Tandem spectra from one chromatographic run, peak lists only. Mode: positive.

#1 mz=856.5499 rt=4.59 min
<peaks>
185.0766|6
184.0735|100
146.9823|5
125.0002|13
86.0964|26
</peaks>

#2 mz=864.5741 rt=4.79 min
<peaks>
185.0771|5
184.0737|100
124.9995|12
86.0964|17
</peaks>

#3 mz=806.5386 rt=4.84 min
<peaks>
185.0766|6
184.0736|100
124.9999|15
86.0964|19
</peaks>

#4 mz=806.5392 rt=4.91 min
<peaks>
185.0765|7
184.0738|100
124.9994|16
86.0964|23
</peaks>

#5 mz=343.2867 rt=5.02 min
<peaks>
341.3607|14
264.2712|29
184.0751|100
124.9994|55
98.9841|30
93.0688|10
86.0968|50
83.0676|6
82.0628|14
81.0567|8
</peaks>

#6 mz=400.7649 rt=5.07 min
<peaks>
270.0186|10
199.9396|10
184.0731|100
166.9984|11
142.9999|10
124.9983|42
116.9860|12
102.0906|22
98.9838|22
86.0967|67
</peaks>

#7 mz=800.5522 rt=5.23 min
<peaks>
185.0772|4
184.0734|100
124.9995|20
86.0963|19
</peaks>

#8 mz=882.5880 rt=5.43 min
<peaks>
185.0781|6
184.0741|100
125.0002|11
86.0963|14
</peaks>

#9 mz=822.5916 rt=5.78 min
<peaks>
185.0768|8
184.0737|100
125.0003|18
86.0962|22
</peaks>

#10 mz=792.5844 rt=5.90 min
<peaks>
651.5353|4
185.0777|5
184.0740|100
125.0002|17
86.0965|21
</peaks>

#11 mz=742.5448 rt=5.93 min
<peaks>
601.5248|8
184.0739|100
124.9995|21
95.0855|4
86.0963|26
</peaks>

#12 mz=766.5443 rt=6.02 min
<peaks>
186.0787|11
185.0769|22
184.0736|100
125.0004|22
86.0963|24
</peaks>

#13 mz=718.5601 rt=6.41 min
<peaks>
578.5251|5
577.5206|7
185.0776|6
184.0737|100
124.9993|18
86.0964|21
</peaks>

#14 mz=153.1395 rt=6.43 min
<peaks>
153.1385|100
111.0557|7
108.0468|10
96.0801|10
</peaks>

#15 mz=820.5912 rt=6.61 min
<peaks>
679.5677|7
185.0767|5
184.0741|100
124.9998|14
86.0964|20
</peaks>

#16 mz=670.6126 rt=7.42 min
<peaks>
670.6122|100
375.0328|8
299.0670|10
264.2741|35
185.0779|8
184.0761|16
148.1224|9
108.0825|8
96.0824|11
82.0617|9
</peaks>

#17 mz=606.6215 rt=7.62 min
<peaks>
603.4075|10
588.6041|13
341.3649|11
340.3553|20
284.2950|6
267.2908|9
266.2848|100
123.1215|7
116.1058|6
84.0795|6
</peaks>

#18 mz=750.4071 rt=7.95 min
<peaks>
712.3842|19
711.3808|37
710.3867|51
709.3820|100
694.3547|12
693.3513|31
471.1523|14
331.1466|20
184.0734|24
147.1185|14
</peaks>

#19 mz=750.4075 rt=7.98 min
<peaks>
712.3810|17
711.3799|44
710.3851|43
709.3818|100
695.3457|14
693.3492|30
471.1479|14
333.0689|14
331.1461|27
147.1173|17
</peaks>

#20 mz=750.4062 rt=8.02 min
<peaks>
712.3764|14
711.3833|37
710.3865|48
709.3824|100
695.3558|13
693.3523|32
487.1809|13
471.1545|14
331.1410|13
184.0744|41
</peaks>

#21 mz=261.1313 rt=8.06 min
<peaks>
261.1307|100
222.1102|7
202.1359|5
188.1181|8
185.0694|18
124.0888|4
118.0263|10
106.0638|9
105.0685|13
</peaks>

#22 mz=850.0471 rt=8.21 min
<peaks>
850.0532|8
809.0098|12
807.9964|100
675.9844|23
359.9447|11
319.9343|9
266.9242|7
245.9349|14
184.0746|41
175.9823|11
</peaks>

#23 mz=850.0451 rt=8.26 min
<peaks>
808.9935|17
808.0035|100
675.9822|10
563.9656|7
248.9112|9
245.9366|25
243.9456|10
184.0736|19
175.9890|8
86.0968|11
</peaks>

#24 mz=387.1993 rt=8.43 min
<peaks>
387.1999|100
385.3091|10
341.1929|10
267.1711|6
260.2340|11
163.1382|9
153.0034|12
134.0915|9
117.0701|13
81.0712|14
</peaks>

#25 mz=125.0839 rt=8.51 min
<peaks>
125.0824|58
123.0156|7
116.9730|8
107.0616|24
100.9466|8
97.0748|11
84.0458|6
83.0609|100
83.0248|7
80.0451|9
</peaks>

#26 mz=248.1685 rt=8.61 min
<peaks>
248.1687|5
175.0950|5
165.1208|7
148.0877|18
134.0788|5
124.0870|100
107.0590|14
97.0741|7
83.0584|13
79.0529|5
</peaks>

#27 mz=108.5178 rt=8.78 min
<peaks>
106.0150|100
102.9551|16
97.0102|76
93.0701|18
88.0073|25
85.9449|17
83.9772|19
83.0513|18
80.9420|15
74.9374|14
</peaks>

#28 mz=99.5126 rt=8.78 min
<peaks>
98.0096|18
97.0093|100
96.9510|15
93.9502|14
88.0034|15
82.0228|14
77.9955|11
</peaks>

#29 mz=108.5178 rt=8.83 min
<peaks>
106.0155|94
105.0156|11
98.9439|19
98.0115|12
97.0101|100
95.0119|12
93.0103|29
88.9566|11
86.0084|14
84.0031|13
</peaks>

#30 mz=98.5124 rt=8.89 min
<peaks>
97.0082|12
96.0094|100
94.9425|8
93.0078|9
90.9479|48
88.9488|8
87.0055|29
84.0037|12
75.9446|10
74.9378|23
</peaks>

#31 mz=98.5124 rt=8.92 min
<peaks>
97.0093|10
96.0100|100
95.9821|15
93.0070|14
91.0516|12
90.9479|14
89.9486|14
87.0048|23
84.0028|39
</peaks>

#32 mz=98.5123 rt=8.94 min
<peaks>
97.0099|25
96.1308|13
96.0091|76
93.0089|57
90.9473|46
87.0053|100
86.0060|36
84.0049|38
</peaks>

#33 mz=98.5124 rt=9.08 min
<peaks>
97.0106|17
96.0102|100
95.0171|15
93.0082|35
92.9490|14
90.9481|22
87.0042|84
84.0019|13
74.9981|15
</peaks>

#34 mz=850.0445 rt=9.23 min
<peaks>
850.0519|13
808.0005|100
675.9819|14
600.8018|9
411.9431|10
131.0893|18
120.0819|11
99.0459|11
83.0501|10
81.0372|10
</peaks>

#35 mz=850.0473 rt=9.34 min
<peaks>
850.0591|9
809.0044|13
808.0016|100
675.9849|29
563.9718|10
328.9729|9
248.9204|10
245.9366|15
243.9402|8
172.0006|9
</peaks>

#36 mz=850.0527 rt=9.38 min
<peaks>
808.9992|9
807.9993|100
675.9749|23
563.9765|9
319.9325|8
248.9201|9
246.9176|11
245.9380|19
212.9133|8
183.9513|8
</peaks>

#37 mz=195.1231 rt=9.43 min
<peaks>
183.0202|10
159.9670|10
149.0011|15
135.0460|35
124.0727|10
121.9650|10
117.9330|10
107.0503|100
90.9493|9
77.0377|10
</peaks>

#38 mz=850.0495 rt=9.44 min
<peaks>
850.0438|7
809.0047|19
808.0034|100
675.9745|16
583.9785|8
451.9605|7
340.9312|6
339.9366|7
245.9371|12
95.0106|7
</peaks>

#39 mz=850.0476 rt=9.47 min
<peaks>
809.0082|23
808.0040|100
563.9620|10
471.9579|10
339.9415|14
319.9373|12
299.9273|22
248.9225|10
245.9357|24
175.9909|11
</peaks>

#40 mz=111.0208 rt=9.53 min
<peaks>
108.9576|20
106.0151|13
105.0144|7
100.9463|7
99.9485|17
97.0109|16
96.0095|43
90.9490|17
88.0037|7
87.0046|100
</peaks>

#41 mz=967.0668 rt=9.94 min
<peaks>
923.0157|36
922.0099|100
790.9769|11
677.9845|18
455.7703|10
342.9236|9
259.9512|11
247.9358|12
211.9437|9
185.9522|11
</peaks>

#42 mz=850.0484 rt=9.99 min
<peaks>
850.0477|19
809.0044|11
808.0016|100
694.0001|10
675.9797|17
543.9564|14
431.9430|11
317.9317|9
263.9516|10
245.9429|13
</peaks>

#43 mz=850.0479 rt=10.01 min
<peaks>
809.0209|18
807.9933|100
675.9735|21
655.9684|7
543.9583|12
471.9600|7
411.9385|8
248.9211|11
246.9131|8
241.9555|7
</peaks>

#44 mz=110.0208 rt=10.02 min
<peaks>
105.0145|32
99.9457|7
97.0074|8
96.0093|97
93.9531|11
90.9491|8
88.9535|8
87.0055|100
84.0019|15
77.9987|9
</peaks>

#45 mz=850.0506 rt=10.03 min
<peaks>
809.0099|22
808.0009|100
719.6337|9
675.9849|20
563.9654|9
248.9141|9
245.9395|18
243.9442|11
227.9302|10
114.9837|9
</peaks>

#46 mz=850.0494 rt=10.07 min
<peaks>
850.0567|10
809.0157|12
807.9999|100
635.9635|7
337.9376|9
324.9295|13
245.9382|12
244.9378|9
234.9586|7
154.9988|7
</peaks>

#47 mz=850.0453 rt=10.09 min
<peaks>
850.0542|10
809.0009|16
807.9999|100
675.9749|13
655.9891|9
471.9567|7
299.9164|8
247.9320|7
245.9351|13
175.9951|7
</peaks>

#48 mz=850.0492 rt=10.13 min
<peaks>
809.0068|9
807.9999|100
676.9837|9
675.9760|15
563.9663|14
543.9615|9
523.9601|9
299.9326|15
266.9289|11
153.9924|13
</peaks>

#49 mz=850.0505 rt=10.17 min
<peaks>
808.9987|42
808.0037|100
675.9778|17
563.9745|10
347.9888|14
339.9417|11
266.9346|16
246.9223|24
245.9396|20
175.9886|19
</peaks>

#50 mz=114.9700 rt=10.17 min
<peaks>
110.9572|10
109.0105|7
108.9585|37
92.9480|7
90.9471|100
</peaks>

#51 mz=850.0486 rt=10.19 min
<peaks>
809.0033|16
808.0040|100
675.9731|13
359.9523|11
319.9292|11
266.9320|8
245.9332|22
230.9290|10
212.9100|8
175.9940|11
</peaks>

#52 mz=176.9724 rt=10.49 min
<peaks>
153.9530|23
135.0061|23
117.9378|21
113.9709|21
97.0036|24
92.0576|20
91.9546|23
91.0587|20
90.9469|100
78.9975|62
</peaks>

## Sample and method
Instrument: maXis
Preparation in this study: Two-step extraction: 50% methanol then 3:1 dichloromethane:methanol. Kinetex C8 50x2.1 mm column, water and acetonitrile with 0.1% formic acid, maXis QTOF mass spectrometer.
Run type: pooled QC
Data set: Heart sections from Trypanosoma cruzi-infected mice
